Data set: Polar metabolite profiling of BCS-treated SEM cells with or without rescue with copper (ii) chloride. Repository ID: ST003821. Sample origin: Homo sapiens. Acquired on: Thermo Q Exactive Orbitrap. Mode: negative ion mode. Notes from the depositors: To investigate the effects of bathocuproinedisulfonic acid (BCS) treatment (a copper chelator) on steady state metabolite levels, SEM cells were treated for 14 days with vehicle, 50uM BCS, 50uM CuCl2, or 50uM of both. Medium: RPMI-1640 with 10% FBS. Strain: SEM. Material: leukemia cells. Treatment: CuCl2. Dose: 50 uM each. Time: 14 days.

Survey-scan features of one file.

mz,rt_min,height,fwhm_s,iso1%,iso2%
75.009,0.15,1.0e7,6,-,-
94.981,0.15,4.0e6,6,-,-
75.009,0.22,1.0e7,15,-,-
75.009,0.26,1.0e7,6,-,-
135.945,0.26,3.7e6,35,-,-
94.981,0.49,4.2e6,8,-,-
75.009,0.70,9.9e6,7,-,-
75.009,0.77,1.0e7,6,-,-
94.981,0.77,4.2e6,6,-,-
75.009,0.89,9.8e6,14,-,-
94.981,0.89,4.2e6,7,-,-
94.981,1.03,4.3e6,6,-,-
75.009,1.05,1.0e7,11,-,-
135.945,1.05,2.2e6,49,-,-
94.981,1.16,4.2e6,5,-,-
75.009,1.28,9.4e6,6,-,-
94.981,1.33,4.5e6,5,-,-
75.009,1.36,9.5e6,17,-,-
94.981,1.51,4.5e6,17,-,-
75.009,1.64,8.7e6,6,-,-
75.009,1.74,9.8e6,9,-,-
885.556,1.74,7.9e6,7,52,-
834.533,1.74,2.2e6,7,63,-
654.305,1.76,3.7e6,6,29,5
325.185,1.77,6.4e6,8,23,5
788.551,1.77,5.3e6,9,50,-
298.943,1.79,2.6e6,6,4,-
283.264,1.79,1.2e7,8,22,2
311.169,1.79,8.9e6,9,22,4
297.153,1.79,6.1e6,9,17,-
255.233,1.82,1.9e7,9,19,1
334.017,1.82,9.6e6,9,-,-
153.997,1.84,9.1e7,12,6,5
335.017,1.84,9.6e6,9,16,10
349.009,1.84,7.5e6,9,19,9
275.979,1.84,3.6e6,9,-,-
260.992,1.84,3.0e6,9,-,-
224.002,1.84,2.2e6,9,-,-
422.996,1.86,5.7e8,9,19,8
379.007,1.86,5.0e8,9,17,8
226.018,1.86,1.3e8,9,9,4
333.014,1.86,6.1e7,9,-,-
242.013,1.86,4.6e7,9,9,4
306.985,1.86,4.4e7,9,11,8
350.975,1.86,3.9e7,9,14,9
332.006,1.86,1.1e7,9,-,-
454.969,1.86,8.2e6,10,-,-
347.035,1.86,7.7e6,9,18,4
364.987,1.86,7.6e6,10,18,12
265.029,1.86,2.2e6,10,26,-
391.024,1.86,2.1e6,9,-,-
847.007,1.86,4.6e7,10,40,25
152.989,1.86,7.5e6,12,-,-
169.992,1.86,6.3e6,13,-,-
276.987,1.86,4.4e6,9,11,10
180.013,1.86,3.7e6,12,-,-
335.009,1.86,3.5e6,10,17,28
259.985,1.86,2.1e6,15,-,-
408.981,1.88,5.3e6,9,-,-
274.003,1.89,9.8e6,7,-,-
374.245,1.89,9.2e6,8,19,-
820.576,1.89,3.6e6,23,48,-
798.254,1.89,2.8e6,6,39,-
846.594,1.89,2.5e6,22,56,-
293.176,1.91,5.6e6,10,-,-
309.171,1.91,2.9e6,7,18,-
547.962,1.98,1.8e7,12,24,40
364.989,1.98,2.5e6,4,-,-
75.009,2.01,9.6e6,10,-,-
346.051,2.03,6.4e6,8,15,3
302.061,2.03,3.0e6,8,13,-
157.123,2.03,1.4e7,9,9,-
171.139,2.03,5.6e6,12,11,-
192.049,2.06,1.1e7,9,11,5
333.092,2.06,8.5e6,7,16,4
289.102,2.06,2.5e6,7,14,-
212.012,2.06,2.1e6,9,9,33
165.041,2.08,9.5e6,9,4,7
143.108,2.11,1.0e7,10,8,-
373.130,2.13,4.3e6,9,24,4
242.176,2.18,6.0e6,6,15,-
129.092,2.21,1.2e7,7,8,-
208.008,2.21,2.2e6,7,10,-
457.054,2.23,3.3e6,6,25,10
153.023,2.26,2.4e6,9,-,-
155.986,2.33,5.2e7,7,7,33
115.076,2.33,2.3e7,6,7,-
199.976,2.33,1.4e7,7,8,35
161.036,2.33,8.0e6,9,9,2
141.983,2.33,6.4e6,9,6,30
129.056,2.33,6.3e6,7,8,-
125.988,2.33,5.5e6,7,7,30
515.981,2.33,4.7e6,6,22,-
312.996,2.33,3.9e6,12,12,7
165.067,2.33,3.3e6,7,-,-
237.052,2.33,3.1e6,4,13,27
126.996,2.33,2.6e6,7,-,-
151.051,2.33,2.3e6,6,-,-
135.056,2.36,4.7e7,6,-,-
75.009,2.36,9.6e6,27,-,-
121.041,2.36,2.6e6,6,-,-
91.022,2.66,4.1e6,41,2,3
261.937,2.76,2.1e6,14,-,-
232.987,2.78,3.8e6,11,-,-
170.001,2.78,1.6e7,14,8,34
178.992,2.86,5.2e6,79,-,-
195.030,2.88,3.7e6,17,9,-
227.020,2.88,3.2e6,15,-,-
211.025,2.88,2.2e6,11,9,-
75.009,2.93,9.3e6,23,-,-
121.029,2.93,4.2e6,11,7,-
148.994,2.96,3.0e6,77,-,-
254.067,2.96,3.0e6,18,13,2
91.022,3.06,2.6e6,10,-,-
75.009,3.11,8.7e6,6,-,-
111.009,3.13,4.4e7,12,6,1
83.014,3.13,6.3e6,12,5,-
94.981,3.21,5.4e6,89,-,-
151.040,3.23,2.9e6,13,7,-
223.025,3.23,2.7e6,14,13,-
91.022,3.28,3.0e6,15,-,-
167.994,3.28,2.1e6,12,-,-
458.909,3.30,3.4e7,43,18,17
410.960,3.30,1.1e7,16,15,8
381.970,3.30,4.1e6,27,-,-
75.009,3.33,9.5e6,18,-,-
124.991,3.35,3.7e6,15,-,-
126.968,3.45,8.9e6,12,-,-
138.986,3.48,7.1e6,12,-,-
340.953,3.50,2.1e6,27,-,-
429.936,3.52,7.2e6,35,8,-
365.975,3.52,5.3e6,33,-,-
426.907,3.52,2.3e6,34,-,-
94.981,3.55,5.9e6,16,-,-
129.019,3.55,4.7e6,6,-,-
854.889,3.55,4.5e6,20,39,33
426.937,3.57,3.4e8,35,17,13
338.958,3.57,1.5e7,36,12,-
126.968,3.60,1.3e7,9,-,-
75.009,3.62,8.8e6,20,4,-
124.994,3.62,5.3e6,16,-,-
292.964,3.64,1.4e7,41,-,-
186.957,3.67,7.4e6,67,-,-
155.966,3.67,2.7e6,35,-,-
185.964,3.70,5.1e6,61,-,-
170.958,3.70,3.4e6,55,-,-
136.004,3.70,3.2e6,45,-,-
142.963,3.74,7.0e6,63,-,-
114.968,3.74,2.4e6,57,-,-
184.961,3.77,7.4e7,71,-,-
822.914,3.77,1.2e7,45,-,-
123.009,3.77,5.1e6,63,-,-
824.912,3.77,3.7e6,29,27,-
154.963,3.79,3.5e7,80,-,-
228.951,3.79,1.8e7,55,-,-
94.981,3.79,4.7e6,22,-,-
382.947,3.79,3.3e6,51,-,-
291.957,3.82,2.8e6,31,-,-
257.868,3.84,2.6e6,11,-,-
110.991,3.87,3.8e7,6,-,-
126.968,3.87,1.5e7,13,-,-
289.953,3.87,3.6e6,41,-,-
117.019,3.87,3.3e6,12,-,-
140.982,3.89,9.5e6,10,-,-
823.916,3.89,4.2e6,47,-,-
110.991,3.91,4.7e7,6,-,-
87.996,3.94,2.6e6,9,-,-
395.171,3.96,3.9e6,9,-,-
139.989,3.99,1.7e7,15,-,-
140.982,3.99,1.0e7,6,-,-
153.988,4.04,2.3e6,12,-,-
126.968,4.08,1.5e7,39,-,-
140.982,4.08,1.3e7,6,-,-
200.013,4.08,2.3e6,35,-,-
110.991,4.13,7.1e7,17,-,-
395.000,4.13,4.2e6,10,-,-
156.959,4.13,4.0e6,61,-,-
212.018,4.16,2.1e6,15,-,-
277.992,4.18,2.7e6,11,-,-
258.087,4.18,5.5e6,11,-,-
205.974,4.18,2.6e6,22,-,-
202.987,4.18,2.1e6,15,-,-
168.984,4.23,1.8e7,92,-,-
155.976,4.23,3.4e6,36,-,-
306.967,4.23,3.1e6,9,-,-
139.989,4.25,2.4e7,16,-,-
138.002,4.25,3.9e6,42,-,-
138.968,4.25,2.6e6,36,-,-
795.940,4.25,2.6e6,23,-,-
229.959,4.28,1.2e7,76,-,-
153.992,4.28,1.0e7,41,-,-
123.999,4.28,6.0e6,25,-,-
394.987,4.28,5.8e6,6,-,-
352.981,4.28,2.6e6,12,-,-
154.996,4.28,2.2e6,15,-,-
110.991,4.30,5.9e7,7,-,-
124.987,4.30,3.3e6,32,-,-
164.018,4.30,2.7e6,22,-,-
258.099,4.32,3.6e6,9,-,-
87.996,4.33,4.2e6,17,-,-
241.974,4.33,2.7e6,6,-,-
395.000,4.35,5.1e6,6,-,-
258.094,4.38,7.4e6,12,-,-
140.982,4.40,1.9e7,19,-,-
87.885,4.40,1.4e7,32,-,-
138.992,4.40,3.7e6,15,-,-
207.982,4.40,2.8e6,23,-,-
122.991,4.45,5.8e7,10,-,-
217.987,4.45,1.5e7,117,-,-
260.968,4.45,3.4e6,19,-,-
231.955,4.45,2.2e6,7,-,-
110.991,4.47,6.6e7,6,-,-
138.020,4.47,4.0e7,35,-,-
107.991,4.47,7.9e6,125,-,-
123.986,4.47,3.7e6,55,-,-
82.996,4.47,3.4e6,80,-,-
188.984,4.47,2.9e6,29,-,-
229.016,4.47,2.4e6,11,-,-
255.979,4.47,2.3e6,9,-,-
352.981,4.50,3.0e6,22,-,-
110.991,4.52,7.2e7,12,-,-
123.994,4.52,5.4e6,41,-,-
123.009,4.52,2.9e6,12,-,-
214.995,4.52,2.3e6,9,-,-
173.007,4.52,2.2e6,22,-,-
153.989,4.52,2.1e6,25,-,-
202.987,4.55,2.6e6,17,-,-
154.996,4.55,2.6e6,13,-,-
153.992,4.57,1.1e7,9,-,-
198.986,4.57,2.2e6,12,-,-
197.481,4.59,7.8e6,16,-,-
176.984,4.59,2.5e6,20,-,-
139.029,4.59,2.4e6,35,-,-
262.989,4.62,3.0e6,9,-,-
88.106,4.62,2.3e6,16,-,-
215.995,4.64,8.6e6,87,-,-
257.867,4.64,8.6e6,7,-,-
395.174,4.64,6.8e6,6,-,-
120.999,4.64,2.5e6,9,-,-
110.991,4.67,7.2e7,12,-,-
306.967,4.67,4.7e6,9,-,-
168.045,4.67,3.0e6,13,-,-
152.989,4.69,2.0e8,130,6,6
260.988,4.69,3.8e7,118,-,-
124.994,4.69,1.6e7,128,-,-
275.972,4.69,7.1e6,105,-,-
138.992,4.69,3.8e6,12,-,-
138.942,4.69,2.4e6,10,-,-
353.974,4.69,2.1e6,6,-,-
213.992,4.72,2.2e7,115,-,-
199.010,4.72,2.1e7,112,-,-
201.002,4.72,5.9e6,99,-,-
214.987,4.72,4.5e6,47,-,-
124.987,4.72,3.7e6,12,-,-
205.982,4.72,2.1e6,6,-,-
394.743,4.73,4.2e6,15,-,-
111.994,4.74,5.7e6,73,-,-
135.986,4.76,8.7e6,124,-,-
395.180,4.76,5.7e6,6,-,-
199.991,4.76,2.1e6,6,-,-
257.945,4.78,4.8e6,110,-,-
233.977,4.79,2.3e6,10,-,-
138.942,4.79,2.3e6,7,-,-
138.020,4.81,4.6e7,23,-,-
205.987,4.81,2.8e7,117,-,-
257.963,4.81,9.4e6,54,-,-
394.931,4.81,8.1e6,55,-,-
257.867,4.81,8.0e6,9,-,-
229.016,4.81,2.8e6,7,-,-
110.991,4.84,6.9e7,10,-,-
232.974,4.84,3.4e7,115,-,-
257.970,4.84,2.3e7,117,-,-
112.987,4.84,5.3e6,73,-,-
106.996,4.84,4.5e6,47,-,-
262.984,4.84,4.2e6,47,-,-
155.976,4.84,2.3e6,9,-,-
214.987,4.86,5.0e6,36,-,-
228.008,4.86,2.1e6,9,-,-
258.026,4.88,2.1e6,16,-,-
228.013,4.89,1.5e7,115,-,-
257.874,4.89,8.7e6,12,-,-
177.979,4.89,4.0e6,42,-,-
246.985,4.89,3.1e6,4,-,-
198.986,4.89,2.7e6,13,-,-
94.980,4.89,2.3e6,22,-,-
258.000,4.91,1.0e7,114,-,-
204.979,4.91,9.9e6,114,-,-
87.997,4.91,6.7e6,10,-,-
212.018,4.91,2.8e6,38,-,-
88.106,4.91,2.1e6,19,-,-
110.991,4.93,6.4e7,15,-,-
395.000,4.93,7.4e6,25,-,-
394.748,4.93,5.1e6,9,-,-
138.968,4.93,3.6e6,7,-,-
88.107,4.93,2.4e6,9,-,-
138.942,4.93,2.4e6,15,-,-
171.996,4.93,2.2e6,7,-,-
305.970,4.95,6.3e6,97,-,-
228.978,4.96,7.5e6,90,-,-
175.010,4.96,7.4e6,109,-,-
260.969,4.96,4.7e6,12,-,-
184.023,4.96,2.5e6,15,-,-
164.989,4.98,4.1e6,92,-,-
795.941,4.98,3.6e6,19,-,-
822.914,4.98,3.2e6,10,-,-
205.974,4.98,3.1e6,22,-,-
274.980,5.01,1.1e7,109,-,-
87.997,5.01,6.5e6,9,-,-
214.995,5.01,3.9e6,16,-,-
246.985,5.01,3.7e6,3,-,-
139.023,5.01,3.7e6,55,-,-
259.977,5.03,2.8e8,119,-,-
261.980,5.03,3.1e7,115,-,-
257.967,5.03,2.6e7,115,-,-
258.096,5.03,6.1e6,4,-,-
395.183,5.03,4.2e6,6,-,-
123.986,5.03,3.9e6,36,-,-
155.976,5.03,3.1e6,13,-,-
168.045,5.03,2.7e6,13,-,-
258.010,5.05,1.1e7,73,-,-
258.004,5.05,8.7e6,108,-,-
350.975,5.06,1.5e8,118,-,-
140.982,5.06,2.3e7,41,-,-
352.971,5.06,1.4e7,103,-,-
258.088,5.06,9.1e6,4,-,-
308.990,5.06,7.7e6,109,-,-
212.984,5.06,6.9e6,67,-,-
171.015,5.06,6.6e6,112,-,-
225.997,5.06,4.6e6,5,-,-
206.990,5.06,4.0e6,77,-,-
196.979,5.08,4.4e7,115,-,-
232.993,5.08,4.3e6,28,-,-
82.996,5.08,3.8e6,16,-,-
202.987,5.08,3.4e6,29,-,-
188.984,5.08,2.4e6,17,-,-
275.980,5.10,6.8e7,115,-,-
139.989,5.10,3.3e7,51,-,-
242.982,5.10,2.1e7,114,-,-
245.982,5.10,1.7e7,108,-,-
257.867,5.10,6.5e6,3,-,-
153.989,5.10,3.2e6,13,-,-
199.991,5.10,2.4e6,13,-,-
231.982,5.12,2.2e7,111,-,-
258.018,5.12,4.5e6,99,-,-
193.008,5.13,1.1e7,112,-,-
197.977,5.13,4.9e6,66,-,-
139.023,5.13,3.6e6,9,-,-
139.029,5.13,2.8e6,32,-,-
395.050,5.15,3.5e6,15,-,-
394.987,5.15,9.5e6,7,-,-
87.996,5.15,6.0e6,6,-,-
124.987,5.15,4.2e6,7,-,-
277.990,5.17,4.0e6,9,-,-
257.996,5.18,2.5e7,117,-,-
199.983,5.18,1.5e7,115,-,-
153.992,5.18,1.3e7,10,-,-
255.981,5.18,2.9e6,89,-,-
228.008,5.18,2.8e6,20,-,-
207.982,5.18,2.6e6,19,-,-
173.007,5.18,2.5e6,9,-,-
189.979,5.18,2.5e6,17,-,-
110.991,5.20,6.8e7,10,-,-
230.982,5.20,1.1e7,15,-,-
177.979,5.20,4.3e6,50,-,-
200.013,5.20,3.1e6,28,-,-
243.985,5.20,2.8e6,9,-,-
138.968,5.20,2.6e6,12,-,-
261.179,5.22,3.9e6,115,-,-
394.881,5.22,3.3e6,20,-,-
307.022,5.22,2.5e6,10,-,-
147.030,5.23,6.4e6,15,-,-
258.096,5.23,6.1e6,5,-,-
259.984,5.25,3.7e8,117,-,-
227.005,5.25,2.1e7,112,-,-
257.868,5.25,8.6e6,9,-,-
234.985,5.25,4.2e6,19,-,-
205.974,5.25,3.6e6,12,-,-
199.991,5.25,3.1e6,9,-,-
214.995,5.25,2.8e6,7,-,-
168.045,5.25,2.2e6,9,-,-
257.873,5.27,1.1e7,8,-,-
140.982,5.27,2.2e7,13,-,-
162.002,5.27,6.7e6,101,-,-
139.985,5.27,4.3e6,93,-,-
257.953,5.29,1.4e7,93,-,-
153.992,5.30,1.1e7,13,-,-
256.973,5.30,5.6e6,15,-,-
88.107,5.30,3.2e6,26,-,-
233.977,5.30,2.2e6,7,-,-
394.867,5.32,2.4e6,7,-,-
258.026,5.32,2.3e6,10,-,-
154.985,5.32,9.6e6,12,-,-
262.988,5.34,2.6e6,6,-,-
216.979,5.35,1.2e7,114,-,-
226.009,5.35,5.2e6,28,-,-
139.023,5.35,3.4e6,6,-,-
153.989,5.35,3.2e6,10,-,-
198.986,5.35,2.8e6,32,-,-
243.989,5.37,2.4e6,47,-,-
233.982,5.37,2.9e7,112,-,-
